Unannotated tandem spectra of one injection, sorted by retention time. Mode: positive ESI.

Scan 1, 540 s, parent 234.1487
+ (<15%): m/z 234.1483,160.1115,159.1040,158.0957,145.0884,132.0805,130.0648,122.0599,118.0649,113.0962,106.0652,104.0493,95.0854,94.0650,93.0572
++ (15-50%): m/z 146.0961
+++ (>50%): m/z 206.1537,188.1431

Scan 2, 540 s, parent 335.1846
++ (15-50%): m/z 289.1790,271.1684,257.1534,208.1459,187.1118,161.0964,159.1167,155.1064,133.1014,121.1011,119.0853,109.1013,107.0855,95.0854,95.0490,93.0697
+++ (>50%): m/z 335.1830,317.1744

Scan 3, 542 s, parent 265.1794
++ (15-50%): m/z 247.1316,219.1736,205.1226,187.1116,163.1118,159.1166,149.0957,145.1013,135.0803,133.1009,109.1010,107.0855,105.0699,95.0851,93.0696
+++ (>50%): m/z 265.1787,247.1690,219.1379

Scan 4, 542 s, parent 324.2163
+ (<15%): m/z 307.2458,289.1448,113.0958,111.0438,109.1011,109.0645
++ (15-50%): m/z 307.1526,271.1685,261.1835,205.1227,179.1436,173.1533,115.1116,97.0645,95.0854
+++ (>50%): m/z 307.1893,289.1791,155.1064

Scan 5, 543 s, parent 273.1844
+ (<15%): m/z 255.1368,229.1585,227.1434,213.1630,213.1270,189.1269,185.1323,157.1008,145.1005,119.0853,107.0854
++ (15-50%): m/z 255.1740,231.1744,215.1431,175.1113,171.1163,133.1011
+++ (>50%): m/z 273.1843

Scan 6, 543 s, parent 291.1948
+ (<15%): m/z 231.1390,229.1585,215.1429,213.1635,211.1479,203.1427,189.1266,175.1115,173.1323,171.1164,133.1010,119.0853,107.0854,95.0854
++ (15-50%): m/z 291.1944,255.1740,231.1739
+++ (>50%): m/z 273.1842

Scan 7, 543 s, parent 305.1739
++ (15-50%): m/z 287.1997,269.1533,259.1686,245.1534,241.1579,187.1121,161.0959,159.1165,157.1010,145.1007,133.1010,121.1010,119.0853,113.0595,109.0644,95.0852
+++ (>50%): m/z 305.1732,287.1634

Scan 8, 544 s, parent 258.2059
+ (<15%): m/z 241.1793,208.1694,187.1478,181.1584,173.1321,147.1168,131.0854,121.1011,107.0854,97.1010,97.0643,95.0853,83.0855,81.0699
++ (15-50%): m/z 223.1690,180.1745,163.1479
+++ (>50%): m/z 226.1800

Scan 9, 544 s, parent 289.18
+ (<15%): m/z 271.1335,253.1589,229.1226,211.1483,171.1167,161.0961,119.0855,107.0851
++ (15-50%): m/z 243.1735,229.1592,213.1266,187.1115,173.0956,151.0753,145.1012,121.1007
+++ (>50%): m/z 289.1789,271.1687

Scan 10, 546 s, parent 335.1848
++ (15-50%): m/z 317.2103,317.1737,300.1670,299.1993,289.1784,271.1689,257.1535,157.1015,135.0810,133.1007,121.1010,119.0854,109.1011,109.0648,107.0855
+++ (>50%): m/z 335.1834,318.1776,95.0854

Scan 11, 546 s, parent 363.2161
+ (<15%): m/z 345.2054,327.1955,275.1273,217.1227,215.1066,173.1324,159.1165,149.0959,133.1013,119.0859,109.1010,107.0851,101.0595,95.0854,93.0697
++ (15-50%): m/z 331.1900,129.0545
+++ (>50%): m/z 363.2160

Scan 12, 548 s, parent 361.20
+ (<15%): m/z 297.1837,283.1689,173.1325,159.1171,155.1063,97.0648,93.0697
++ (15-50%): m/z 343.1894,329.1729,325.1787,149.0959,133.1011,129.0182,121.1008,119.0854,107.0853,95.0854
+++ (>50%): m/z 361.1989

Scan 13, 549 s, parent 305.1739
++ (15-50%): m/z 287.1987,269.1534,259.1690,247.1317,245.1537,205.1220,195.1010,163.0754,161.0958,153.0906,125.0957,121.1009,119.0855,109.0648,107.0853,95.0853
+++ (>50%): m/z 305.1735,287.1636

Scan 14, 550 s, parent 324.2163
+ (<15%): m/z 307.1885,289.1795,249.1479,233.1530,231.1376,207.1374,205.1220,189.1269,173.0958,163.1118,151.1115,151.0752,109.0646,97.0646,95.0854,93.0696
++ (15-50%): m/z 113.0959
+++ (>50%): m/z 155.1064

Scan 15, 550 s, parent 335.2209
++ (15-50%): m/z 173.1324,161.0956,159.1166,157.1012,145.1004,121.1011,119.0856,109.1009,109.0648,107.0853,93.0697,81.0700
+++ (>50%): m/z 335.2213,317.2102,317.1740,299.1998,133.1011,95.0856

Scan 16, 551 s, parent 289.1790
+ (<15%): m/z 271.1327,161.0962,109.1008,107.0853
++ (15-50%): m/z 253.1581,243.1742,229.1582,187.1113,185.1321,171.1166,159.1167,151.1110,151.0752,145.1006,119.0857,109.0645
+++ (>50%): m/z 289.1789,271.1687

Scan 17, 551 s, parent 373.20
+ (<15%): m/z 309.1841,211.1483,183.1175,169.1014,133.1010,131.0852,119.0855,107.0853,105.0696
++ (15-50%): m/z 355.1903,327.1948,253.1584,159.1167,157.1007,145.1008,125.0595,109.0648
+++ (>50%): m/z 373.1990

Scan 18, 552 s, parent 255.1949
+ (<15%): m/z 201.1633,83.0855
++ (15-50%): m/z 219.1742,179.1427,177.1635,177.1274,175.1479,161.1323,151.1115,137.0959,135.1166,121.1010,113.0596,107.0854,95.0854
+++ (>50%): m/z 237.1846,191.1791,109.1010

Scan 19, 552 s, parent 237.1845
++ (15-50%): m/z 195.1013,177.1633,177.1272,175.1480,161.1324,159.1165,151.1115,135.1164,133.1010,111.0803,107.0854,95.0854
+++ (>50%): m/z 237.1844,219.1741,179.1427,137.0959,121.1010,109.1010

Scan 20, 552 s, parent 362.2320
+ (<15%): m/z 344.2220,175.0752,157.0646,155.1063,146.0960,135.1165,133.0644,132.0804,129.0696,107.0854,105.0697,93.0693,91.0540,88.0391
++ (15-50%): m/z 362.2333,174.0910
+++ (>50%): m/z 210.1121,192.1015

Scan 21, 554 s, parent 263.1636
++ (15-50%): m/z 263.1635,245.1532,217.1583,201.1633,191.1065,173.0958,161.0960,159.1165,157.1011,147.1166,143.0853,131.0853,119.0853,117.0697,109.0646,107.0853,105.0697
+++ (>50%): m/z 145.1009

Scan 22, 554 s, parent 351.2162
+ (<15%): m/z 333.2053,315.1928,207.1389,175.1116,161.0958,159.1166,133.1010,123.0799,121.1011,119.0853,109.1012,109.0646,107.0853,95.0853,93.0696,81.0700
++ (15-50%): m/z 351.2161
+++ (>50%): m/z 235.1326

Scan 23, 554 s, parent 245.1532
++ (15-50%): m/z 227.1421,203.1063,199.1480,185.1322,185.0957,171.1165,161.0959,159.1165,157.1010,143.0851,131.0853,119.0853,117.0698,105.0697
+++ (>50%): m/z 245.1530,201.1634,173.0960,145.1009

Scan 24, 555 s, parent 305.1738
++ (15-50%): m/z 287.1990,287.1636,269.1524,259.1688,245.1538,241.1577,187.1116,185.1322,171.1167,161.0961,159.1168,119.0851,113.0595,109.1012,107.0854,93.0696,81.0698
+++ (>50%): m/z 305.1732

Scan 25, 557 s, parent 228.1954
+ (<15%): m/z 228.1952,211.1688,151.1479,147.1165,137.0958,123.1165,111.0802,97.0646,93.0697
++ (15-50%): m/z 193.1583,133.1009,119.0853,97.1010,83.0855,81.0699
+++ (>50%): m/z 175.1478,109.1010,95.0853

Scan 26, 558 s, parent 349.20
++ (15-50%): m/z 313.1787,285.1844,271.1689,189.1269,171.1165,159.1168,149.0959,133.1012,123.0803,121.1007,119.0852,105.0695,95.0854,81.0700
+++ (>50%): m/z 349.1987,331.1898,157.1010,107.0854

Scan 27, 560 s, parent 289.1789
+ (<15%): m/z 215.1071,213.1270,145.1012,119.0853,109.0647,81.0701
++ (15-50%): m/z 271.1686,243.1738,229.1591,211.1474,187.1123,185.1317,171.1167,159.1162,151.0752,133.1008,105.0696
+++ (>50%): m/z 289.1783

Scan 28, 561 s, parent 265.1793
+ (<15%): m/z 265.1794,211.1479,191.1063,187.1115,179.1063,178.0986,173.0956,163.1115,149.0958,133.1010,107.0854
++ (15-50%): m/z 229.1584,201.1633,189.1270,159.1167,145.1010
+++ (>50%): m/z 247.1688,219.1741

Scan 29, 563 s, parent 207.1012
+ (<15%): m/z 165.1273,161.1323,161.0958,151.0751,149.1321,149.0956,147.1166,147.0802,133.1010,123.0804,119.0853,109.1012,109.0648,107.0854,105.0697,95.0851
++ (15-50%): m/z 207.1009
+++ (>50%): m/z 189.0907

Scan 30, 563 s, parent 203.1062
+ (<15%): m/z 185.0958,175.1116,171.0802,161.0956,159.1168,157.1009,153.0698,143.0855,133.1010,129.0699,128.0619,121.0646,119.0852,105.0696,103.0541
+++ (>50%): m/z 203.1062,131.0490,99.0439
